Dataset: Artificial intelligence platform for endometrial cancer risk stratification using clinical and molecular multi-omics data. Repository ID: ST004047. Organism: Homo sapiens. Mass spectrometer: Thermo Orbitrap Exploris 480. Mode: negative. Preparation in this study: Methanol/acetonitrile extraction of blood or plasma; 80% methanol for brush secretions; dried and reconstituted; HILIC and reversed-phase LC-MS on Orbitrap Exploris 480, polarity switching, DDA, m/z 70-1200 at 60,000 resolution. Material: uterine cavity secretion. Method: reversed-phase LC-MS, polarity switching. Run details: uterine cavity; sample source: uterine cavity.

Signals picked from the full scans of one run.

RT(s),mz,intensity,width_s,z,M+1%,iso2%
75,306.066,1.0e6,11,2,36,-
75,272.089,8.0e5,11,-,-,-
75,317.148,1.6e6,7,1,16,-
75,347.039,4.4e5,10,-,-,-
76,116.929,1.3e6,26,-,-,-
77,78.959,4.5e6,3,-,-,-
77,112.988,5.4e5,3,-,-,-
77,147.045,4.6e6,12,-,-,-
77,367.127,8.6e5,8,1,25,-
78,222.030,4.1e6,10,1,11,32
78,341.123,6.3e5,12,-,-,-
78,354.082,4.3e5,10,-,-,-
79,351.133,1.6e6,8,1,22,-
79,73.029,1.1e6,3,-,-,-
79,236.065,4.6e5,31,-,-,-
79,276.085,1.1e6,10,-,-,-
79,332.159,4.8e5,9,-,-,-
79,328.078,4.5e5,17,-,-,-
79,148.049,4.3e5,11,-,-,-
80,124.007,1.2e6,23,-,-,-
81,494.047,4.6e5,21,-,-,-
81,305.019,4.5e5,6,-,-,-
81,78.959,4.2e6,5,-,-,-
81,306.084,9.2e5,10,-,-,-
81,351.997,7.7e5,36,-,-,-
82,302.534,4.6e6,21,2,22,-
82,116.929,1.5e6,7,-,-,-
82,73.030,1.4e6,7,-,-,-
82,587.030,1.0e6,22,1,19,-
82,144.067,8.8e5,10,-,-,-
82,282.039,6.2e5,19,-,-,-
82,369.006,5.6e5,27,1,19,-
83,563.069,6.5e5,22,-,-,-
83,628.056,1.7e6,21,1,19,-
84,303.083,7.8e5,16,-,-,-
85,78.959,3.9e6,7,-,-,-
85,239.015,5.7e5,8,-,-,-
85,290.101,1.1e6,10,1,14,-
85,285.073,8.8e5,15,-,-,-
85,280.091,6.0e5,10,-,-,-
86,160.999,1.0e6,10,-,-,-
86,215.054,1.0e6,9,-,-,-
87,185.043,2.1e6,10,1,7,-
87,229.069,1.5e6,6,-,-,-
87,261.029,1.0e6,10,1,10,-
88,336.060,1.8e6,6,1,13,-
88,98.956,8.8e5,11,-,-,-
88,404.015,6.3e5,6,-,-,-
88,368.038,4.6e5,5,-,-,-
89,428.060,7.5e5,5,-,-,-
89,620.020,5.5e5,15,1,20,-
89,347.110,2.4e6,5,1,15,-
89,357.055,2.0e6,9,1,15,-
89,558.064,1.4e6,13,1,21,-
89,453.075,6.8e5,9,1,20,-
90,325.065,1.6e6,6,1,12,-
90,110.025,1.4e6,5,-,-,-
90,333.094,1.3e6,5,1,11,-
90,192.959,1.1e6,36,-,-,-
90,111.020,9.9e5,9,-,-,-
90,370.975,9.8e5,6,1,12,-
90,200.057,8.6e5,5,-,-,-
90,82.030,4.6e5,5,-,-,-
91,78.959,3.4e6,7,-,-,-
93,260.023,2.1e6,6,-,-,-
94,116.929,1.9e6,7,-,-,-
95,219.077,4.5e6,3,1,14,-
95,304.526,4.4e6,3,-,-,-
95,160.007,4.1e6,3,1,6,-
95,662.102,3.2e6,3,1,24,8
95,73.030,3.2e6,3,-,-,-
95,349.076,3.1e6,3,1,16,-
95,91.030,2.7e6,4,-,-,-
95,304.034,2.3e6,3,-,-,-
95,562.036,2.0e6,3,1,16,-
95,157.077,1.9e6,2,-,-,-
95,245.114,1.8e6,3,-,-,-
95,187.109,1.7e6,3,-,-,-
95,303.050,1.6e6,3,-,-,-
95,412.220,1.6e6,3,-,-,-
95,610.058,1.6e6,3,-,-,-
95,277.087,1.3e6,3,-,-,-
95,70.030,1.1e6,3,-,-,-
95,387.022,1.1e6,3,-,-,-
95,782.144,1.0e6,3,1,32,-
95,201.124,1.0e6,3,-,-,-
95,355.199,8.7e5,3,-,-,-
95,177.023,7.9e5,3,-,-,-
95,317.099,7.4e5,3,-,-,-
95,467.091,6.4e5,3,-,-,-
95,305.046,6.4e5,3,-,-,-
95,609.076,6.3e5,3,-,-,-
95,211.001,6.1e5,3,-,-,-
95,425.062,6.0e5,3,-,-,-
95,128.072,5.7e5,3,-,-,-
95,302.136,5.5e5,3,-,-,-
95,185.057,5.2e5,2,-,-,-
95,306.075,5.1e5,3,-,-,-
95,235.082,5.1e5,2,-,-,-
95,116.018,5.1e5,3,-,-,-
95,402.199,4.8e5,2,-,-,-
95,408.012,4.8e5,3,-,-,-
95,536.113,4.8e5,3,-,-,-
95,365.052,4.8e5,2,-,-,-
95,231.135,4.7e5,3,-,-,-
95,448.004,4.6e5,31,-,-,-
95,144.067,4.6e5,4,-,-,-
95,231.044,4.4e5,3,-,-,-
95,396.054,4.4e5,3,-,-,-
95,242.011,4.3e5,3,-,-,-
95,203.050,4.3e5,3,-,-,-
95,115.040,3.9e6,3,-,-,-
95,279.099,1.8e6,3,-,-,-
95,454.134,1.1e6,3,-,-,-
95,327.027,6.3e5,7,-,-,-
95,290.101,5.4e5,4,-,-,-
95,173.009,4.6e5,5,-,-,-
96,292.140,7.3e5,4,-,-,-
97,337.044,3.0e6,6,1,19,-
97,365.135,2.2e6,5,1,19,-
97,116.929,2.1e6,5,-,-,-
97,179.014,6.3e5,131,-,-,-
97,318.061,4.3e5,3,-,-,-
97,383.114,1.7e6,4,-,-,-
97,98.956,1.4e6,5,-,-,-
97,364.088,1.1e6,4,-,-,-
97,340.043,4.6e5,4,-,-,-
98,272.054,1.1e6,4,-,-,-
99,144.045,4.1e6,5,-,-,-
99,289.081,2.7e6,4,1,15,-
99,265.036,7.6e5,4,-,-,-
99,248.010,7.0e5,4,-,-,-
99,172.040,6.4e5,4,-,-,-
99,118.066,5.7e5,6,-,-,-
99,365.067,5.6e5,4,-,-,-
99,437.144,5.0e5,3,-,-,-
99,131.038,4.9e5,3,-,-,-
99,426.022,2.2e6,70,-,-,-
99,117.056,1.9e6,3,-,-,-
99,548.103,4.8e5,5,-,-,-
100,394.139,2.0e6,5,1,23,-
100,198.041,1.0e6,4,-,-,-
100,164.061,7.5e5,7,-,-,-
100,377.111,5.3e5,5,1,34,-
100,604.070,4.9e5,41,-,-,-
100,200.013,4.7e5,4,-,-,-
101,96.970,4.7e6,5,-,-,-
101,78.959,3.6e6,15,-,-,-
101,302.101,1.7e6,7,1,15,-
101,98.956,1.5e6,10,-,-,-
101,376.118,7.7e5,5,-,-,-
101,332.159,5.5e5,7,-,-,-
101,87.045,5.0e5,11,-,-,-
101,411.141,1.8e6,5,1,35,10
101,276.085,1.4e6,9,-,-,-
101,284.031,1.3e6,8,-,-,-
101,72.009,1.3e6,5,-,-,-
101,433.136,1.2e6,5,1,22,-
101,165.069,7.1e5,5,-,-,-
101,443.091,5.7e5,5,-,-,-
101,409.091,5.5e5,7,-,-,-
101,403.074,5.5e5,5,-,-,-
101,149.028,5.2e5,5,-,-,-
101,719.237,4.9e5,3,-,-,-
101,289.944,4.4e5,7,-,-,-
102,218.103,3.5e6,8,1,14,-
102,284.021,3.0e6,7,1,10,5
102,427.119,2.5e6,5,1,22,-
102,538.193,1.6e6,4,1,36,-
102,341.123,1.5e6,6,1,19,-
102,532.177,1.5e6,4,1,39,-
102,516.199,1.4e6,4,1,42,17
102,338.033,8.9e5,9,1,16,-
102,328.078,8.1e5,11,-,-,-
102,249.049,6.3e5,7,-,-,-
102,131.035,6.3e5,6,-,-,-
102,360.165,6.0e5,7,-,-,-
102,419.047,5.5e5,5,-,-,-
102,614.179,5.2e5,4,-,-,-
102,548.148,5.0e5,3,-,-,-
102,493.063,4.9e5,5,-,-,-
102,387.097,4.9e5,5,-,-,-
102,367.106,4.8e5,5,-,-,-
102,493.144,4.5e5,6,1,46,-
103,306.084,3.2e6,9,1,25,15
103,306.003,8.9e5,9,-,-,-
103,509.122,5.8e5,7,1,39,-
103,304.117,8.1e5,7,1,15,-
103,298.017,5.2e5,11,1,18,-
104,404.064,8.0e5,13,1,33,-
104,388.086,6.2e5,9,-,-,-
105,96.970,3.8e6,5,-,-,-
105,118.059,5.9e5,10,-,-,-
108,227.104,1.5e6,11,-,-,-
109,148.953,1.8e6,3,-,-,-
109,131.083,6.8e5,27,-,-,-
109,178.951,6.4e5,40,1,12,-
109,98.956,1.2e6,8,-,-,-
109,288.157,6.6e5,6,1,14,-
110,112.052,7.8e5,43,-,-,-
110,251.104,6.2e5,6,1,25,-
111,78.959,2.7e6,8,-,-,-
113,78.959,2.3e6,5,-,-,-
113,283.029,8.9e5,95,-,-,-
113,194.928,7.3e5,59,-,-,-
114,96.970,3.4e6,11,-,-,-
118,116.972,8.5e5,10,-,-,-
118,309.109,4.6e5,9,1,19,-
119,116.072,9.0e5,29,1,8,-
119,156.996,5.4e5,13,-,-,-
120,78.959,2.4e6,9,-,-,-
120,276.931,6.5e5,61,-,-,-
121,282.948,5.9e5,75,-,-,-
122,200.945,1.2e6,71,-,-,-
122,98.956,9.6e5,13,-,-,-
122,302.066,9.4e5,59,-,-,-
125,203.023,1.1e6,122,-,-,-
127,192.959,1.1e6,101,-,-,-
128,855.849,3.0e6,15,1,24,33
128,359.015,6.0e5,89,-,-,-
129,78.959,2.3e6,17,-,-,-
133,116.972,7.5e5,8,-,-,-
135,174.992,6.5e5,101,-,-,-
139,236.992,1.3e6,98,-,-,-
139,116.972,7.8e5,17,-,-,-
139,98.956,7.5e5,3,-,-,-
141,78.959,1.8e6,3,-,-,-
143,96.970,2.7e6,7,-,-,-
144,98.956,6.2e5,9,-,-,-
144,220.996,4.7e5,101,-,-,-
145,116.929,2.3e6,51,-,-,-
145,78.959,2.0e6,4,-,-,-
147,156.996,1.1e6,6,1,6,-
147,144.067,4.3e5,18,-,-,-
149,181.051,3.2e6,13,1,10,-
150,116.072,7.7e5,13,1,8,-
151,96.970,2.6e6,9,-,-,-
155,78.959,1.9e6,27,-,-,-
155,99.009,5.8e5,13,-,-,-
157,116.929,2.4e6,7,-,-,-
157,112.052,5.0e5,16,-,-,-
158,116.072,8.5e5,5,-,-,-
158,116.972,7.3e5,19,-,-,-
158,97.767,5.1e5,5,-,-,-
159,103.040,1.1e6,7,-,-,-
159,259.130,1.0e6,15,1,11,-
160,937.936,5.3e5,10,-,-,-
160,199.059,4.3e5,12,-,-,-
162,374.992,7.8e5,93,-,-,-
162,116.072,7.4e5,4,-,-,-
163,881.899,1.1e6,19,-,-,-
163,961.896,4.8e5,19,-,-,-
164,857.847,3.6e6,22,1,24,-
164,95.095,4.4e5,20,-,-,-
165,856.852,2.4e6,21,-,-,-
165,865.878,1.7e6,22,1,30,7
165,882.867,1.9e6,21,1,28,-
165,126.905,1.4e6,25,-,-,-
165,103.040,1.0e6,3,-,-,-
165,947.785,9.4e5,15,-,-,-
165,97.767,8.9e5,15,-,-,-
165,901.875,6.5e5,18,-,-,-
165,909.905,6.5e5,18,-,-,-
166,156.996,7.8e5,19,1,8,-
167,917.843,4.9e5,17,1,30,-
169,126.905,1.3e6,9,-,-,-
170,89.024,4.7e6,3,-,-,-
171,117.056,1.4e6,3,-,-,-
173,89.024,4.7e6,3,-,-,-
173,116.928,2.5e6,5,-,-,-
175,233.979,5.9e5,136,-,-,-
175,116.929,2.6e6,3,-,-,-
175,96.970,2.2e6,13,-,-,-
175,78.959,1.6e6,3,-,-,-
178,116.972,7.1e5,9,-,-,-
178,112.052,4.3e5,138,-,-,-
181,218.103,1.1e6,15,1,11,-
183,116.972,7.1e5,26,-,-,-
183,208.931,5.5e5,99,-,-,-
185,116.072,6.0e5,9,-,-,-
185,268.942,1.3e6,106,-,-,-
186,73.029,5.5e5,5,-,-,-
187,226.932,6.6e5,94,-,-,-
187,314.978,4.6e5,84,-,-,-
188,305.023,9.7e5,97,-,-,-
189,230.980,5.1e5,130,-,-,-
190,299.006,2.1e6,99,-,-,-
193,218.006,1.3e6,212,-,-,-
193,380.030,1.6e6,6,1,15,11
193,312.095,1.4e6,9,1,12,-
193,381.009,9.0e5,91,-,-,-
194,533.186,9.4e5,5,1,21,-
194,135.044,8.8e5,7,-,-,-
195,463.012,5.3e5,87,1,17,-
195,207.968,1.2e6,119,-,-,-
197,470.179,1.0e6,5,1,26,-
197,116.072,6.7e5,9,-,-,-
198,96.970,2.0e6,14,-,-,-
198,103.040,1.4e6,5,1,7,-
198,249.978,1.0e6,73,-,-,-
198,126.905,9.2e5,19,-,-,-
200,320.539,6.7e5,9,2,28,-
203,267.074,3.0e6,9,1,9,-
203,282.084,3.2e6,6,1,12,-
203,227.104,1.7e6,8,1,11,-
203,664.117,1.4e6,7,-,-,-
203,540.054,1.4e6,11,1,20,-
203,103.040,1.3e6,5,-,-,-
203,324.037,5.6e5,13,-,-,-
204,74.025,5.2e5,83,-,-,-
205,602.279,6.2e5,6,1,27,-
205,655.069,7.6e5,5,1,32,-
205,1020.949,6.7e5,3,2,108,-
206,103.040,1.4e6,10,-,-,-
206,633.086,1.4e6,5,1,23,-
206,333.042,1.3e6,6,2,25,-
207,340.050,4.5e6,4,2,26,-
207,116.051,4.0e6,3,1,8,-
207,261.041,2.5e6,5,1,12,31
207,855.849,1.8e6,5,1,21,38
207,301.051,1.5e6,6,-,-,-
207,345.094,1.2e6,5,1,27,-
207,451.136,1.2e6,3,1,21,-
207,159.093,1.2e6,5,-,-,-
207,342.044,1.1e6,55,1,19,-
207,204.080,1.1e6,5,-,-,-
207,142.066,1.1e6,5,-,-,-
207,681.107,1.1e6,4,1,18,-
207,377.044,9.1e5,6,1,23,-
207,443.075,9.0e5,5,1,13,-
207,293.114,7.4e5,7,1,19,-
207,882.868,7.1e5,6,1,27,-
207,315.096,7.1e5,6,-,-,-
207,703.089,6.9e5,4,-,-,-
207,186.056,6.5e5,4,-,-,-
207,323.042,6.5e5,5,-,-,-
207,505.141,6.5e5,3,1,27,-
207,511.158,6.4e5,4,1,30,-
207,655.226,5.4e5,3,-,-,-
207,449.092,5.4e5,8,1,17,-
207,288.060,4.5e5,5,-,-,-
207,470.179,2.9e6,5,1,29,-
207,361.072,2.2e6,6,1,18,-
207,307.068,2.0e6,7,1,17,-
207,126.905,1.0e6,13,-,-,-
207,367.089,8.9e5,7,1,20,-
207,73.030,8.6e5,21,-,-,-
207,1023.963,7.1e5,3,-,-,-
207,317.023,6.5e5,5,-,-,-
207,387.188,6.2e5,5,-,-,-
207,407.172,5.5e5,3,-,-,-
207,400.131,5.4e5,5,1,28,-
208,116.051,2.7e6,6,1,12,-
208,727.400,1.1e6,4,1,35,-
208,190.050,5.3e5,12,-,-,-
209,584.323,3.5e6,3,2,74,-
209,305.018,1.3e6,5,2,21,-
209,116.072,7.7e5,45,-,-,-
209,571.131,6.4e5,3,-,-,-
209,158.082,6.3e5,5,-,-,-
209,678.347,5.8e5,5,1,43,-
209,441.156,5.5e5,5,1,22,-
209,1169.653,4.7e5,3,1,63,-
209,208.061,1.5e6,6,1,11,-
209,292.130,1.2e6,5,1,15,-
209,380.146,1.2e6,4,1,19,-
209,624.318,1.1e6,3,2,46,-
209,356.121,1.0e6,9,1,15,-
209,259.076,6.0e5,5,-,-,-
209,380.030,5.7e5,6,-,-,-
209,390.134,5.6e5,4,-,-,-
209,251.114,4.6e5,4,-,-,-
209,587.268,4.4e5,4,-,-,-
210,328.045,1.7e6,4,-,-,-
210,588.109,1.3e6,3,1,23,-
210,256.063,7.8e5,7,-,-,-
210,174.060,7.8e5,8,-,-,-
210,651.097,5.8e5,5,1,28,-
210,391.209,5.6e5,5,1,20,-
210,465.199,5.0e5,5,-,-,-
211,190.055,1.7e6,5,1,9,-
211,619.842,1.7e6,5,2,69,-
211,553.779,1.2e6,4,2,60,-
211,634.357,6.0e5,4,-,-,-
211,325.045,5.4e5,5,-,-,-
211,295.140,4.3e5,5,-,-,-
211,332.053,2.4e6,4,2,24,-
211,126.002,9.6e5,6,-,-,-
211,474.744,9.2e5,3,2,54,-
211,665.113,8.7e5,4,1,28,-
211,427.220,6.2e5,3,-,-,-
211,180.034,4.9e5,5,-,-,-
211,465.583,4.7e5,4,-,-,-
211,708.394,4.4e5,3,-,-,-
212,655.360,1.8e6,3,2,80,-
212,396.153,1.1e6,10,1,21,-
212,639.821,6.0e5,5,2,68,-
213,528.268,2.3e6,4,1,25,-
213,447.676,7.6e5,4,2,56,-
213,142.087,4.3e5,6,-,-,-
